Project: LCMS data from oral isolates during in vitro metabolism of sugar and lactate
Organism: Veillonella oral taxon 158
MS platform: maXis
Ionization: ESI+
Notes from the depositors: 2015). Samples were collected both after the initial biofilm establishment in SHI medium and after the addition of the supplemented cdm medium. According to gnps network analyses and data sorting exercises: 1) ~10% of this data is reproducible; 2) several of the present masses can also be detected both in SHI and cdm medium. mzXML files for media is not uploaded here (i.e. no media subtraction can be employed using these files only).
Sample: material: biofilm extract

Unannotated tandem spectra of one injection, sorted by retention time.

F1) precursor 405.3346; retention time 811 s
strong (>30%): 405.334
medium (5-30%): 124.994 132.986 135.001 184.072 186.141 224.166 264.266 270.953 270.977 271.986 345.303 362.343 365.260 402.335 402.403 403.402 403.434

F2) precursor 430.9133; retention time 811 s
strong (>30%): 226.948 429.376
medium (5-30%): 133.100 158.964 163.107 164.110 171.115 175.111 227.958 260.957 291.223 296.988 298.970 299.146 343.211 365.134 428.326 429.299

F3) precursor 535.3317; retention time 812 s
strong (>30%): 535.330
weak (<5%): 129.986 150.126 157.104 172.909 242.249 243.944 256.262 265.964 284.293 298.340 326.187 399.912 453.345 465.197 477.346 490.850 533.421

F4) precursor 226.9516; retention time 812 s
strong (>30%): 111.113 116.972 123.081 143.963 145.949 158.960 160.969 167.142 186.975 211.140 212.104 223.264 225.133
medium (5-30%): 117.910

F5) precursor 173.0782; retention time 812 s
strong (>30%): 173.078
medium (5-30%): 108.082 144.077 148.980 156.083 159.091
weak (<5%): 144.096

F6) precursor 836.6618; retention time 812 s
strong (>30%): 836.659
medium (5-30%): 146.983 173.082 176.148 184.071 226.952 246.043 325.249 381.331 453.854 612.648 652.598 653.601 654.621 656.575 745.961 749.553 776.598

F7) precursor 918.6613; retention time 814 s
strong (>30%): 836.644 850.670 851.679
medium (5-30%): 135.112 150.126 216.924 327.032 441.344 480.351 494.564 495.577 506.323 558.826 790.801 850.495 852.669 872.668 907.858

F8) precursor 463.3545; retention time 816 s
strong (>30%): 463.355
medium (5-30%): 329.243 461.336
weak (<5%): 135.002 145.051 149.024 214.042 226.948 243.942 265.967 268.789 322.339 328.900 336.928 442.810 451.204 460.284 460.316

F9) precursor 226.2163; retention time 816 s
strong (>30%): 226.216
medium (5-30%): 128.147 132.974 158.965 161.968 164.136 167.145 182.152 184.212 184.978 185.097 209.089 210.127 213.138 224.214
weak (<5%): 144.058

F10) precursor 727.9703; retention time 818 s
strong (>30%): 589.554 685.442 686.432 687.435 727.977
medium (5-30%): 147.985 150.138 159.081 164.006 169.194 184.075 321.870 368.286 570.883 590.547 673.001 686.528 725.149

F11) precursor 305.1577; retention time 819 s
strong (>30%): 305.155
medium (5-30%): 106.078 262.177
weak (<5%): 191.170 274.153 287.250 303.145

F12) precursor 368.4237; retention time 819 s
strong (>30%): 368.428
medium (5-30%): 176.989 180.071 184.886 193.198 245.039 259.076 294.182 308.124 326.345 327.227 328.239 337.370 366.140 366.272 366.306 366.367 366.745

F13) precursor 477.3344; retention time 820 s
strong (>30%): 477.332
medium (5-30%): 134.999 216.923 256.260 270.973 275.129 298.275 309.250 351.229 389.199 436.328 437.337 438.348 443.295 458.389 461.340 475.319 475.383

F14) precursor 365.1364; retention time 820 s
strong (>30%): 365.135
medium (5-30%): 158.961 226.948 243.105 250.985 276.200 299.125 322.310 327.227 351.117 363.030 363.239 363.311
weak (<5%): 243.084 360.747 363.178

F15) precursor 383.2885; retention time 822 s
strong (>30%): 383.289
medium (5-30%): 129.989 150.126 182.897 203.140 203.172 244.996 273.162 296.114 317.153 317.909 320.262 320.985 340.856 343.219 381.246 381.329 381.371

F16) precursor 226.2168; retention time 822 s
strong (>30%): 226.217
medium (5-30%): 99.966 110.069 111.113 129.142 137.966 142.158 158.966 161.968 166.169 167.139 183.039 210.115 224.149 224.199
weak (<5%): 118.965 184.199 211.160

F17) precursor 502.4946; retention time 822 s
strong (>30%): 461.342 463.354 502.496
medium (5-30%): 108.080 136.007 150.128 168.088 184.885 369.131 390.236 435.332 458.283 459.323 462.335 464.355 483.419 499.359 500.555

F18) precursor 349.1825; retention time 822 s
strong (>30%): 349.182
medium (5-30%): 129.987 151.135 161.019 265.163 265.957 308.337 347.156 347.249 347.346

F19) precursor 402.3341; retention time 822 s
strong (>30%): 402.331
medium (5-30%): 218.914 253.197 265.961 268.997 282.962 317.919 318.942 338.955 345.309 361.341 362.166 377.989 384.318 390.858 400.286

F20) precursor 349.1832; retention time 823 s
strong (>30%): 349.183
medium (5-30%): 124.990 129.985 150.131 264.266 282.962 307.269 308.204 311.079 318.115 321.142 332.355 334.151 347.160 347.290

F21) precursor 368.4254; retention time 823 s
strong (>30%): 368.425
medium (5-30%): 129.996 134.998 204.149 215.200 216.923 245.114 281.300 282.306 298.943 308.341 326.223 327.230 329.253 352.405 365.226 366.144 366.366

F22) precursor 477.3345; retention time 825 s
strong (>30%): 135.000 228.235 256.263 270.987 475.323 475.405 477.330
medium (5-30%): 195.092 197.001 205.045 216.927 226.956 265.963 302.927 317.125 417.302 451.373 475.201

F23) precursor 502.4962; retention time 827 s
strong (>30%): 502.495
medium (5-30%): 136.102 162.046 226.951 253.874 302.286 352.214 407.272 426.388 457.303 459.318 460.325 461.339 462.340 463.350 464.355 467.281 500.229

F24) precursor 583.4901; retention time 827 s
strong (>30%): 583.487
medium (5-30%): 127.085 158.955 200.956 215.068 226.946 265.957 294.943 315.012 328.242 357.218 386.995 447.895 540.329 580.441 580.678 581.413 581.901

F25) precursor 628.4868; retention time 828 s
strong (>30%): 150.127 560.500 561.505
medium (5-30%): 135.004 173.076 200.955 226.954 257.215 259.166 325.181 329.227 340.198 359.215 423.944 496.852 591.499 599.405 625.308

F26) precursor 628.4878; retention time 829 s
strong (>30%): 150.127 560.503
medium (5-30%): 135.001 136.005 158.965 226.947 270.977 272.215 283.179 312.999 345.204 358.871 468.405 543.339 560.248 561.503 562.512 625.402

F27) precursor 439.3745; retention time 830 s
strong (>30%): 439.374
medium (5-30%): 95.084 131.991 135.001 137.137 200.159 227.954 233.915 270.979 273.257 285.256 370.949 381.308 398.969 436.483 437.211 437.286 437.347

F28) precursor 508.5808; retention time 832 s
strong (>30%): 508.580
medium (5-30%): 226.952 256.264 270.318 304.981 314.999 465.372
weak (<5%): 201.174 216.921 228.192 251.982 270.978 282.306 284.329 287.960 441.307 447.727 470.009

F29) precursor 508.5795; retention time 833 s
strong (>30%): 465.375 508.579
medium (5-30%): 135.004 150.128 155.082 242.279 255.291 256.260 256.290 284.297 310.921 312.323 399.084 464.383 466.367 466.494 492.539 506.554

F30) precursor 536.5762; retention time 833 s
strong (>30%): 520.515 536.578
medium (5-30%): 129.054 135.004 150.126 190.080 200.959 226.149 265.952 270.976 282.283 284.279 314.998 372.972 467.372 499.282 533.439 534.441

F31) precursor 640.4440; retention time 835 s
strong (>30%): 200.953 640.443
medium (5-30%): 136.111 226.951 242.984 264.266 270.272 281.147 290.209 311.296 325.217 353.174 356.203 437.873 496.455 569.387 595.427 598.478

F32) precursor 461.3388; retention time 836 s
strong (>30%): 459.325 461.338
medium (5-30%): 214.090 226.961 227.955 239.100 255.937 265.961 271.117 324.902 329.235 390.248 418.290 458.283 458.370 459.263 459.380 459.415

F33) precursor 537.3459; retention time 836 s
strong (>30%): 264.262 336.926 537.346
medium (5-30%): 161.014 200.956 247.021 263.080 265.962 270.985 326.220 399.987 404.926 469.306 499.380 520.516 534.584 535.387 535.491

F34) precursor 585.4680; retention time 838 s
strong (>30%): 150.126 585.468
medium (5-30%): 135.003 158.969 176.989 194.082 226.948 230.927 279.025 299.159 313.027 315.008 362.924 394.881 450.853 463.320 517.985 583.385

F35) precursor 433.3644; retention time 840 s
strong (>30%): 226.951 433.365
medium (5-30%): 90.974 147.004 158.962 184.886 251.158 320.875 351.322 358.302 368.079 373.334 393.277 426.656 430.367 431.219 431.371 431.793

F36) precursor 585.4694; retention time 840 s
strong (>30%): 585.466
medium (5-30%): 107.966 135.001 150.126 173.073 200.951 226.950 268.971 270.983 301.198 302.141 311.002 380.947 515.383 516.838 552.288 554.399 582.377

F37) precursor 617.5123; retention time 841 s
strong (>30%): 135.001 173.072 267.947 615.466 617.503
medium (5-30%): 109.110 158.955 286.252 290.924 302.912 328.978 352.946 393.965 441.202 447.301 448.890 457.969 551.993

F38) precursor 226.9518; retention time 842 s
strong (>30%): 111.080 147.891 158.965 169.078 180.105 184.204 184.986 185.113 199.132 208.173 212.127 225.140

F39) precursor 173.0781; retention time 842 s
strong (>30%): 173.078
medium (5-30%): 146.076 157.074 158.092 160.095 160.974
weak (<5%): 135.106 150.981 159.091 171.092

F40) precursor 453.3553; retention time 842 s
strong (>30%): 453.355
medium (5-30%): 135.005 163.145 169.096 252.162 318.867 344.218 369.123 405.836 414.275 438.427 451.353
weak (<5%): 223.163 363.869 411.286 413.182 449.729 450.428

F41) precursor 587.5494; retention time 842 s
strong (>30%): 587.545
medium (5-30%): 123.041 135.004 220.123 226.951 264.204 268.971 270.986 287.165 303.190 313.034 316.236 545.374 547.122 560.074 582.949 585.468 585.607

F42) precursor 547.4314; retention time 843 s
strong (>30%): 298.344 508.541 545.488 547.434
medium (5-30%): 135.003 184.894 189.175 218.926 226.961 245.940 251.193 411.101 431.334 487.409 509.585 544.508 545.361 545.520

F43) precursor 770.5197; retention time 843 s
strong (>30%): 770.513
medium (5-30%): 150.132 167.103 185.113 192.958 195.100 197.026 226.954 359.765 402.173 405.166 499.397 549.401 552.448 617.504 634.882 700.618 768.530

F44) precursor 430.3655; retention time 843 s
strong (>30%): 158.966 226.951
medium (5-30%): 90.974 159.996 227.958 294.940 332.134 364.986 365.138 365.884 373.341 387.156 428.236 428.265 430.361

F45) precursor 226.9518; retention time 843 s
strong (>30%): 90.976 97.101 108.063 111.073 123.114 158.964 168.145 170.102 171.108 184.204 194.098 200.091 208.115 212.127 225.134
medium (5-30%): 166.069

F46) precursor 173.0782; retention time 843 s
strong (>30%): 173.077
medium (5-30%): 131.072 159.086 160.099
weak (<5%): 134.099

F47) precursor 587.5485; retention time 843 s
strong (>30%): 585.472 587.548
medium (5-30%): 134.999 150.129 151.132 208.120 226.946 282.948 289.219 362.920 454.333 458.879 461.347 504.221 504.950 520.828 542.384 554.437

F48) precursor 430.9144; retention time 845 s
strong (>30%): 226.951
medium (5-30%): 134.999 150.123 151.076 158.964 184.975 204.191 213.099 295.956 320.230 365.130 408.196 412.364 428.050 428.235 428.291 429.224 429.331

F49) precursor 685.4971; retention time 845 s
strong (>30%): 617.509
medium (5-30%): 135.117 139.102 150.127 226.949 231.102 234.903 304.907 343.192 383.144 411.908 601.888 618.506 619.507 619.536 641.426 669.417 683.430

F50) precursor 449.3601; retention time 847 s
strong (>30%): 449.358
medium (5-30%): 158.959 175.032 202.990 222.109 226.951 227.962 228.950 243.938 261.134 306.310 367.243 379.914 381.297 433.391 447.255 447.335 447.386

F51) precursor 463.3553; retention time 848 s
strong (>30%): 95.092 134.094 158.964 175.030 226.945 260.950 261.127 270.976 282.149 282.985 309.996 395.020 421.349 431.248 446.347 447.352 461.337 463.355

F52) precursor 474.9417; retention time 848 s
strong (>30%): 135.001 200.950 270.975 472.487
medium (5-30%): 173.079 216.920 226.212 231.036 294.230 336.924 341.212 393.996 406.955 435.324 459.340 472.355 472.408 473.383

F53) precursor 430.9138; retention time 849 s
strong (>30%): 226.951
medium (5-30%): 97.111 151.147 158.964 189.167 214.123 218.076 269.229 294.944 309.075 339.152 362.928 411.359 411.407 415.182 428.339 429.324 429.381

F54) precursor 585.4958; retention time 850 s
strong (>30%): 585.496
medium (5-30%): 135.003 136.111 150.125 158.965 197.980 247.177 266.173 315.002 448.937 581.436
weak (<5%): 124.079 129.987 202.987 244.977 248.186 256.096 378.984

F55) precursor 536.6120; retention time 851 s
strong (>30%): 129.988 536.610
medium (5-30%): 132.986 135.003 173.128 226.956 237.076 265.276 265.963 294.172 336.922 341.024 433.378 469.914 493.460 520.569 533.390 534.554

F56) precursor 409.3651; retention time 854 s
strong (>30%): 409.365
medium (5-30%): 135.002 184.066 264.269 283.240
weak (<5%): 158.963 159.118 161.022 163.148 175.032 255.209 270.980 272.985 311.227 343.230 375.278 393.293 406.354

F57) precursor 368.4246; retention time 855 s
strong (>30%): 368.422
medium (5-30%): 77.078 107.080 107.964 134.999 175.955 216.932 295.071 299.122 303.190 312.320 317.285 327.233 328.236 339.146 349.166 353.710 366.139

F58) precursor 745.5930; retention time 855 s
strong (>30%): 709.379 745.589
medium (5-30%): 135.001 181.087 265.963 270.982 294.930 317.249 440.363 489.342 593.399 605.560 619.539 664.951 674.619 680.876 693.352 710.379

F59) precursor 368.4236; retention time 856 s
strong (>30%): 368.422
medium (5-30%): 136.005 137.135 144.915 162.054 185.135 202.016 216.926 233.089 233.119 309.996 322.135 327.230 328.232 350.338

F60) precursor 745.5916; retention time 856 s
strong (>30%): 709.383 745.594
medium (5-30%): 150.125 184.078 187.147 195.095 226.954 244.208 261.124 283.260 317.207 325.221 474.935 521.222 544.854 552.495 610.931 678.598
